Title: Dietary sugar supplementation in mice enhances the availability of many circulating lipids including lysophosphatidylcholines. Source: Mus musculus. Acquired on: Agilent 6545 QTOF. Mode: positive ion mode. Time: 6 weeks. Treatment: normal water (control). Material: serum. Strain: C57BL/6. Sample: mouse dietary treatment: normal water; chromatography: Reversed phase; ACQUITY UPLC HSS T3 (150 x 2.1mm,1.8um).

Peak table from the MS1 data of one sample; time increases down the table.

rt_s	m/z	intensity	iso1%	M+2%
995	642.5	3.4e2	-	-
995	983.5	2.6e2	-	-
995	394.4	5.2e2	-	-
995	847.6	5.0e2	-	-
995	175.1	3.6e2	-	-
996	857.6	4.5e2	-	-
996	1004.5	4.1e2	-	-
996	839.6	3.9e2	-	-
996	770.6	3.6e2	-	-
996	732.6	3.4e2	-	-
996	199.0	9.0e2	-	-
996	716.5	8.0e2	-	-
996	726.6	4.9e2	-	-
997	177.0	1.5e3	-	-
997	811.6	1.1e3	-	-
997	748.6	9.3e2	-	-
997	846.6	8.2e2	-	-
997	641.5	7.2e2	-	-
997	854.6	5.2e2	-	-
997	813.6	3.5e2	-	-
997	744.5	3.3e2	-	-
997	936.6	2.8e2	-	-
997	390.4	1.7e3	29	-
997	619.4	1.2e3	38	-
997	673.6	8.3e2	49	-
997	709.5	7.6e2	-	-
997	625.5	6.7e2	-	-
997	161.1	5.2e2	-	-
997	933.5	4.1e2	-	-
998	828.6	1.6e3	62	-
998	256.3	1.3e3	20	-
998	409.3	8.9e2	-	-
998	773.9	3.9e2	-	-
998	386.4	3.7e2	-	-
998	778.5	3.4e2	-	-
998	484.4	3.0e2	-	-
998	338.3	1.1e3	37	-
998	856.6	7.8e2	-	-
999	788.5	1.4e3	56	-
999	818.6	1.2e3	54	-
999	846.5	8.8e2	-	-
999	1454.9	6.9e2	80	-
999	582.5	5.2e2	-	-
999	749.6	4.9e2	66	-
999	383.3	3.8e2	-	-
999	626.5	3.4e2	-	-
999	726.6	3.3e2	-	-
999	818.6	1.0e3	62	-
999	371.4	6.1e2	-	-
999	569.5	3.6e2	-	-
1000	1476.9	5.5e2	71	-
1000	915.5	3.7e2	-	-
1000	385.3	3.1e2	-	-
1000	603.5	2.5e2	-	-
1000	575.5	6.3e2	-	-
1001	746.6	1.3e3	-	-
1001	738.5	1.0e3	49	-
1002	898.6	2.7e2	-	-
1002	747.6	5.8e2	-	-
1003	616.5	3.9e2	-	-
1003	502.4	3.5e2	-	-
1003	842.6	2.6e2	-	-
1004	1004.5	3.2e2	-	-
1005	358.3	6.5e2	-	-
1005	1026.5	2.5e2	-	-
1007	818.6	1.5e3	-	-
1007	840.6	4.5e2	-	-
1009	818.6	1.5e3	58	25
1009	772.5	6.4e2	-	-
1009	833.6	4.0e2	-	-
1009	788.6	1.1e3	44	-
1009	990.4	4.7e2	-	-
1009	798.6	4.5e2	-	-
1009	704.5	3.5e2	-	-
1009	877.5	2.8e2	-	-
1010	849.6	4.4e2	-	-
1010	836.6	4.2e2	-	-
1010	946.5	3.8e2	-	-
1010	792.5	1.5e3	-	-
1010	764.5	4.3e2	-	-
1010	860.5	4.0e2	-	-
1011	832.6	6.8e2	-	-
1012	284.3	2.9e2	-	-
1012	742.5	8.6e2	55	-
1012	445.4	3.2e2	-	-
1013	772.6	1.3e3	-	-
1013	812.6	3.1e2	-	-
1016	242.9	8.6e2	-	-
1017	796.5	8.4e2	-	-
1019	264.9	5.4e2	-	-
1020	202.9	3.1e2	-	-
1020	629.6	3.3e2	-	-
1021	820.5	2.9e2	-	-
1021	486.4	1.2e3	31	-
1021	742.6	1.0e3	-	-
1021	528.4	3.4e2	-	-
1022	794.5	6.8e2	64	-
1022	660.5	3.9e2	-	-
1022	772.5	1.8e3	49	-
1022	766.6	1.3e3	53	-
